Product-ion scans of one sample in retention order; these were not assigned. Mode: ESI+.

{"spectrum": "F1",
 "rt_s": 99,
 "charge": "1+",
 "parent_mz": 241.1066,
 "x": [81.070,86.097,93.070,95.049,97.065,99.044,107.086,109.065,111.044,121.065,123.081,125.060,135.081,149.060,149.097,151.040,153.055,159.081,163.076,177.091,181.086,195.029,195.101,195.150,205.086,223.060,223.095,241.103],
 "relInt": [38.4,89.2,40.5,58.8,39.7,57.5,47.6,38.3,46.1,48.6,40.6,66.9,75.1,80.7,52.4,45.8,78.8,37.9,58.6,83.6,38.5,47.2,39.2,89.9,58.9,100.0,69.3,75.2]}

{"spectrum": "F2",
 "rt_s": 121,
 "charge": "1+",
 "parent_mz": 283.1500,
 "x": [81.070,89.060,93.070,95.049,99.044,107.086,109.065,119.086,123.081,125.060,133.101,145.101,147.044,159.117,161.096,165.091,183.102,187.112,191.107,201.128,205.121,219.102,219.138,229.123,247.132,265.107,265.144,283.152],
 "relInt": [41.6,70.8,42.0,82.1,88.6,42.6,49.1,52.0,50.6,40.0,44.1,47.6,43.4,51.2,43.2,64.5,69.2,53.7,38.9,48.0,54.4,100.0,68.3,53.6,88.7,70.3,81.2,89.6]}

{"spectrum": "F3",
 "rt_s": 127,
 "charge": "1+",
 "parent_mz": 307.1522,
 "x": [70.065,81.070,85.065,86.096,93.070,95.049,95.086,97.065,99.044,105.070,107.086,109.065,119.086,121.101,133.101,135.081,149.096,159.117,173.096,197.133,201.127,225.129,229.122,243.138,261.149,271.133,289.141,307.151],
 "relInt": [6.2,7.3,6.6,9.6,7.6,7.2,6.2,6.8,10.6,6.2,9.7,8.9,7.6,6.7,8.2,8.2,8.9,7.0,8.4,6.5,7.3,6.7,8.1,17.7,8.4,6.1,19.8,100.0]}

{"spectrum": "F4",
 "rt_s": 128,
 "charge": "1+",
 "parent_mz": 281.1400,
 "x": [81.070,93.070,95.049,99.044,119.085,121.065,133.101,135.081,145.101,157.101,159.117,161.096,167.071,171.117,175.112,189.091,189.128,199.112,203.107,217.088,217.122,218.118,235.097,235.132,245.117,246.112,263.128,264.124],
 "relInt": [33.2,35.1,37.1,44.8,46.0,45.3,35.3,35.6,36.9,60.2,33.5,53.8,94.7,41.5,69.9,44.8,45.7,51.4,70.8,38.2,99.7,93.6,36.1,51.6,61.4,50.6,100.0,87.9]}

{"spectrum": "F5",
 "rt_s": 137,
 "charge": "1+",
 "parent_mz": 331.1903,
 "x": [81.070,85.065,86.097,93.070,95.049,95.086,99.044,107.086,109.065,119.086,121.101,123.080,133.102,135.081,137.060,145.101,175.111,187.112,225.128,229.123,251.164,254.211,267.177,285.184,312.253,313.180,313.257,331.195],
 "relInt": [41.7,37.6,41.8,51.5,36.0,44.6,40.2,58.2,47.2,38.2,35.0,33.6,41.0,37.0,53.6,36.2,34.1,33.9,38.8,49.4,98.1,57.0,72.7,74.7,100.0,44.8,60.1,77.6]}

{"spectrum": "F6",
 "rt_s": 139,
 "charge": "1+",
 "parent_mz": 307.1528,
 "x": [81.070,85.065,93.070,95.049,95.086,105.070,107.086,109.065,109.101,119.086,121.065,121.101,131.086,133.101,145.101,159.117,161.096,173.132,197.133,201.128,215.143,225.128,229.121,243.138,261.148,289.142,289.178,307.151],
 "relInt": [12.9,8.8,8.5,7.3,10.2,7.9,12.0,7.5,7.6,9.3,7.0,8.6,7.0,10.3,9.2,8.3,7.3,7.6,8.6,7.7,8.0,7.4,7.2,20.5,9.7,16.7,10.0,100.0]}

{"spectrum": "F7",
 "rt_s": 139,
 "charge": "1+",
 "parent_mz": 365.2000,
 "x": [81.070,86.097,93.070,95.049,95.085,105.070,107.085,109.065,109.101,119.085,121.065,121.101,135.080,137.060,145.101,149.096,159.117,241.159,255.174,273.185,283.170,287.164,301.144,301.181,319.191,329.176,347.188,365.197],
 "relInt": [20.7,28.4,23.0,21.3,25.8,20.1,31.0,25.0,21.7,21.5,22.9,22.8,27.7,21.1,23.2,22.1,20.7,39.9,20.1,20.7,61.7,23.1,23.3,46.7,31.2,37.9,56.9,100.0]}

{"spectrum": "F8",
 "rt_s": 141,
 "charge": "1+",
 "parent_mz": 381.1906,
 "x": [86.097,93.070,95.049,95.086,97.065,99.044,105.070,107.085,109.065,119.086,121.101,133.101,135.080,137.060,145.102,149.096,151.076,159.118,167.107,253.159,271.169,281.153,299.163,317.175,327.159,345.170,363.181,381.190],
 "relInt": [23.4,22.4,20.1,18.7,15.9,16.4,17.0,30.1,22.7,22.3,18.9,15.9,16.9,25.0,17.5,20.0,17.9,18.4,17.4,20.4,27.1,28.5,44.4,35.5,16.1,42.6,38.7,100.0]}

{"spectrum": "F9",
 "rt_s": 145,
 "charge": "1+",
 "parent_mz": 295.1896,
 "x": [69.034,81.070,93.070,95.086,99.044,105.034,105.070,107.086,109.065,119.086,123.080,125.096,133.065,133.101,135.080,147.117,149.096,153.091,157.101,159.117,163.076,175.112,231.102,231.138,249.112,259.168,277.143,295.188],
 "relInt": [59.9,49.0,57.4,70.8,100.0,59.7,46.6,62.7,60.0,61.3,63.5,64.6,53.2,64.0,80.0,43.2,42.5,43.0,45.8,76.8,93.0,48.6,68.2,69.3,64.2,41.6,75.6,42.0]}

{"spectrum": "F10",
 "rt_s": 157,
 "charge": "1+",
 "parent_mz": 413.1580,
 "x": [70.065,81.070,85.065,89.060,93.070,95.049,95.085,99.045,105.070,107.086,109.065,109.102,119.086,121.101,123.081,125.096,133.102,135.081,137.060,145.101,147.118,149.096,151.040,161.097,165.092,202.061,331.192,413.158],
 "relInt": [24.0,22.9,23.6,41.0,25.5,20.4,24.0,22.4,19.9,36.5,29.2,20.8,19.7,23.2,26.9,23.5,23.1,27.2,45.2,29.4,20.9,26.5,24.6,20.2,20.8,27.2,21.2,100.0]}

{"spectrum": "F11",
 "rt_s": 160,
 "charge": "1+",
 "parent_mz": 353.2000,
 "x": [60.045,81.070,85.065,93.070,95.085,105.070,107.086,109.101,119.086,121.101,123.080,133.101,145.101,147.117,149.096,153.091,157.101,159.117,167.107,173.133,211.149,271.169,271.205,289.180,307.190,317.174,317.212,335.185],
 "relInt": [47.0,63.1,38.8,47.8,69.1,49.1,100.0,58.0,47.7,83.2,40.9,54.9,53.6,46.9,52.9,40.7,40.1,56.6,98.0,43.4,51.4,81.3,45.0,79.5,39.9,80.7,78.0,71.3]}

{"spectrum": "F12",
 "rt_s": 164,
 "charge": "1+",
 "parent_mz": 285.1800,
 "x": [81.070,85.065,93.070,95.086,100.112,105.070,107.086,109.101,119.086,121.101,131.086,133.101,145.101,147.117,157.101,159.117,169.101,171.117,185.133,187.148,197.133,205.159,225.128,239.181,251.164,253.086,267.177,285.184],
 "relInt": [38.2,39.7,21.0,49.0,41.7,23.6,27.7,29.5,20.7,26.0,22.7,29.7,26.0,24.3,21.7,17.8,18.5,22.7,17.6,17.6,21.6,19.7,27.1,27.0,25.1,17.1,17.3,100.0]}

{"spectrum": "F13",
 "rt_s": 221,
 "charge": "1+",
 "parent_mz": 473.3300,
 "x": [69.070,71.086,81.070,93.070,95.085,99.080,105.070,107.086,109.101,111.080,119.086,121.101,123.117,131.086,133.101,135.081,135.117,137.060,145.101,147.080,147.117,149.096,151.112,157.102,159.117,161.133,173.132,187.075],
 "relInt": [40.0,36.5,88.9,74.0,100.0,39.4,48.9,77.9,98.0,33.7,65.4,87.7,53.5,44.3,91.1,36.3,73.9,53.2,52.6,35.5,63.4,46.4,40.5,33.8,59.3,44.6,37.0,38.8]}

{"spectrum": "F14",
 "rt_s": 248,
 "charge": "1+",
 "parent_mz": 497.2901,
 "x": [81.070,93.070,95.086,105.070,107.086,109.065,109.101,119.086,121.101,123.117,131.085,133.101,135.117,137.060,145.101,147.080,147.117,149.096,151.112,159.117,161.133,173.133,179.070,187.112,203.106,267.174,313.179,331.190],
 "relInt": [80.4,63.9,86.4,44.8,88.9,40.5,94.9,56.5,90.4,46.0,50.1,100.0,63.1,59.9,58.2,61.8,53.8,76.6,39.5,42.9,42.3,58.8,40.8,46.3,64.6,38.3,54.6,40.1]}

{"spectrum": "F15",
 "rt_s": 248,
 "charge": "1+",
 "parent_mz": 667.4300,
 "x": [81.070,93.070,95.086,105.070,107.086,109.101,119.086,121.101,131.085,133.101,135.117,137.060,145.101,147.117,149.096,159.117,171.117,173.132,211.148,251.180,253.195,269.190,271.205,285.184,297.185,299.200,315.195,317.211],
 "relInt": [73.4,56.0,92.7,63.0,92.4,98.9,73.3,87.5,56.3,100.0,50.5,49.7,76.7,74.9,59.4,84.5,55.5,76.5,49.7,48.4,75.2,80.2,60.5,47.8,59.3,98.8,99.6,86.7]}

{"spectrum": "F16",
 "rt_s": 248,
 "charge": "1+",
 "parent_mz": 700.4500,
 "x": [81.070,93.070,95.086,107.086,109.101,121.101,131.085,133.101,145.101,147.117,159.117,171.117,173.133,197.132,211.149,251.179,253.195,269.189,271.206,285.184,287.200,297.185,299.200,313.179,315.195,317.211,331.191,333.206],
 "relInt": [46.6,43.4,64.2,73.9,62.5,54.6,44.1,70.2,54.7,53.0,54.4,46.5,41.9,44.2,42.9,57.4,59.5,75.2,52.0,55.4,55.4,59.9,70.1,51.0,100.0,64.4,62.7,52.9]}

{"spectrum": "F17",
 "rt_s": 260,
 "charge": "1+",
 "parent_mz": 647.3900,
 "x": [81.070,93.070,95.086,107.086,109.101,119.086,121.101,131.086,133.101,145.101,147.117,159.117,171.117,173.133,185.096,187.112,197.133,211.149,251.180,253.195,267.174,269.190,285.185,299.200,313.179,315.195,317.211,331.190],
 "relInt": [61.7,56.1,85.6,74.1,72.0,46.2,55.7,48.3,74.5,55.3,53.5,56.7,68.5,67.1,60.5,61.8,48.7,48.7,47.9,93.0,50.5,82.0,55.5,71.3,75.4,100.0,47.5,43.2]}

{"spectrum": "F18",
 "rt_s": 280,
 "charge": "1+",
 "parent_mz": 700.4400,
 "x": [81.070,93.070,95.086,107.086,109.101,119.085,121.101,123.117,133.101,135.117,145.101,147.117,149.096,159.117,171.117,173.133,187.112,211.149,251.179,253.196,269.190,271.206,285.185,287.200,299.200,315.196,331.191,333.204],
 "relInt": [63.5,49.8,82.7,82.8,98.6,60.3,76.9,51.3,78.7,52.2,51.4,63.3,52.2,70.3,59.4,93.9,52.7,71.2,57.2,100.0,72.4,65.0,68.4,77.0,95.5,87.8,59.5,50.3]}

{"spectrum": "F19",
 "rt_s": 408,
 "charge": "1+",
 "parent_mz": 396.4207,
 "x": [57.070,60.900,67.055,69.070,81.070,133.100,135.116,188.158,278.017,291.763,396.420],
 "relInt": [4.9,2.2,3.2,3.3,4.2,3.0,3.0,3.2,3.6,3.5,100.0]}

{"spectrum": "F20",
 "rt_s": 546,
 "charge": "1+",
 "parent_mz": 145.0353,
 "x": [56.965,62.930,84.960,85.029,85.963,97.008,99.044,100.112,102.970,103.956,116.972,118.967,120.981,121.966,122.019,126.973],
 "relInt": [3.2,2.7,100.0,2.1,2.4,4.9,4.7,2.1,25.5,3.0,2.3,3.6,11.6,21.6,64.8,2.1]}

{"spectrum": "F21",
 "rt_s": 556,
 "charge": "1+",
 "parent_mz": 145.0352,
 "x": [56.965,62.929,84.960,85.029,85.963,97.008,99.044,100.112,102.970,103.956,118.967,120.981,121.966,122.019,126.972],
 "relInt": [3.5,2.5,100.0,2.8,2.5,4.3,3.9,2.0,25.0,2.8,2.3,10.9,16.2,64.2,2.9]}

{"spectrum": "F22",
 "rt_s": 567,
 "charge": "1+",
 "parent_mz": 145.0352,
 "x": [56.965,84.960,85.029,85.963,97.008,99.044,102.970,103.956,120.981,121.966,122.019,126.972],
 "relInt": [3.4,100.0,3.0,2.8,5.6,3.5,24.1,2.2,9.1,12.6,64.6,2.7]}

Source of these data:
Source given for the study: environmental samples
Instrument: Q Exactive
Preparation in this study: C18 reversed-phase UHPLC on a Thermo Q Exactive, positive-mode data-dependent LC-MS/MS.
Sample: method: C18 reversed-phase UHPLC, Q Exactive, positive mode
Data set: EMP 500 Metabolomics
Accession: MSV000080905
